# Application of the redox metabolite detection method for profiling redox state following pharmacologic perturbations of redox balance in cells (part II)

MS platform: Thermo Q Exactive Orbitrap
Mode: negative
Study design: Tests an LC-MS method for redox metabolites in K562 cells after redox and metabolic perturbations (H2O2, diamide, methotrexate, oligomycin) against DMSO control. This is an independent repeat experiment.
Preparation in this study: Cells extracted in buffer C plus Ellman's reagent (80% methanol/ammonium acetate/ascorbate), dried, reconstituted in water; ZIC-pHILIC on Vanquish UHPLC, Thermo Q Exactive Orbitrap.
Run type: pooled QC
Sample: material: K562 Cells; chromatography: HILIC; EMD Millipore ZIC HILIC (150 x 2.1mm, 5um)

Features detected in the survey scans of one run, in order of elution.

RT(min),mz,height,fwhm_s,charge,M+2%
3.85,291.949,5.2e5,20,-,-
3.85,125.998,4.1e5,21,-,-
3.92,333.092,8.3e5,4,-,-
3.92,395.175,8.1e5,6,-,-
3.96,290.105,6.2e5,4,-,-
3.96,394.764,6.0e5,11,-,-
3.99,243.985,5.9e5,13,-,-
4.03,259.963,1.0e6,6,-,-
4.03,813.927,9.5e5,11,-,-
4.03,154.993,8.4e5,17,-,-
4.05,395.008,1.1e6,13,-,-
4.08,396.040,3.0e5,15,-,-
4.47,258.497,4.4e5,13,-,-
4.77,257.874,9.9e5,8,-,-
4.81,309.108,5.1e5,6,-,-
4.84,184.961,9.8e5,15,-,-
4.88,382.965,7.6e5,14,-,-
4.88,258.090,7.1e5,8,-,-
4.88,81.046,6.5e5,51,-,-
4.88,311.169,5.7e5,19,-,-
4.88,283.264,5.7e5,14,-,-
4.88,345.001,3.5e5,6,-,-
4.91,395.016,8.0e5,6,-,-
4.91,178.992,7.7e5,17,-,-
4.91,144.067,6.6e5,8,-,-
4.91,834.907,6.3e5,9,-,-
4.91,258.008,5.9e5,9,-,-
4.91,322.989,4.4e5,11,-,-
4.95,372.957,4.4e5,13,-,-
4.98,394.923,1.0e6,11,-,-
4.98,255.233,8.9e5,46,-,-
4.98,394.878,5.9e5,7,-,-
5.02,95.014,6.0e5,28,-,-
5.02,159.985,4.7e5,11,-,-
5.02,80.965,4.7e5,30,-,-
5.02,592.002,4.6e5,11,-,-
5.02,394.752,3.6e5,10,-,-
5.02,394.886,2.8e5,13,-,-
5.02,257.869,2.1e5,9,-,-
5.04,395.995,3.2e5,15,-,-
5.05,180.993,5.4e5,13,-,-
5.05,231.012,4.5e5,14,-,-
5.05,173.007,4.2e5,11,-,-
5.05,142.051,3.4e5,9,-,-
5.05,165.075,3.3e5,9,-,-
5.09,281.249,1.0e6,74,1,-
5.09,325.185,7.2e5,21,-,-
5.09,187.022,6.8e5,28,-,-
5.09,270.042,5.3e5,19,-,-
5.09,290.013,4.0e5,7,-,-
5.09,130.051,3.8e5,9,-,-
5.09,594.980,3.4e5,16,-,-
5.09,244.008,2.6e5,11,-,-
5.09,417.950,2.2e5,9,-,-
5.09,220.008,1.8e5,4,-,-
5.09,606.054,1.7e5,9,-,-
5.12,91.022,1.0e6,71,-,-
5.12,103.040,9.9e5,15,-,-
5.12,214.010,4.5e5,13,-,-
5.12,316.040,3.3e5,14,-,-
5.12,228.001,3.2e5,18,-,-
5.12,226.084,2.5e5,9,-,-
5.12,220.179,2.4e5,82,-,-
5.12,84.444,2.3e5,21,-,-
5.12,271.035,1.8e5,13,-,-
5.12,367.006,1.6e5,13,-,-
5.16,246.019,9.7e5,26,-,-
5.16,794.941,5.9e5,11,-,-
5.16,91.040,5.2e5,13,-,-
5.16,84.332,5.2e5,32,-,-
5.16,230.019,5.2e5,14,-,-
5.16,84.331,4.2e5,32,-,-
5.16,247.011,3.8e5,22,-,-
5.16,123.009,3.2e5,23,-,-
5.16,154.981,3.1e5,13,-,-
5.16,199.023,2.9e5,13,-,-
5.16,168.984,2.8e5,11,-,-
5.16,297.153,2.1e5,4,-,-
5.16,261.010,1.6e5,9,-,-
5.16,153.989,1.5e5,17,-,-
5.16,308.116,1.4e5,4,-,-
5.16,241.217,1.2e5,15,-,-
5.20,363.017,5.0e5,19,-,-
5.20,171.103,2.7e5,23,-,-
5.20,184.961,2.4e5,9,-,-
5.20,80.779,1.9e5,19,-,-
5.20,279.233,1.8e5,6,-,-
5.20,307.002,1.8e5,9,-,-
5.20,246.024,1.7e5,19,-,-
5.20,286.920,1.4e5,9,-,-
5.23,277.018,6.2e5,31,-,-
5.23,87.045,3.0e5,23,-,-
5.23,495.891,2.5e5,10,-,-
5.23,227.998,1.9e5,8,-,-
5.23,395.181,1.6e5,17,-,-
5.25,275.029,3.4e5,6,-,-
5.27,362.970,4.5e5,13,-,-
5.27,278.013,4.5e5,20,-,-
5.27,834.905,3.1e5,30,-,-
5.27,171.139,2.9e5,201,-,-
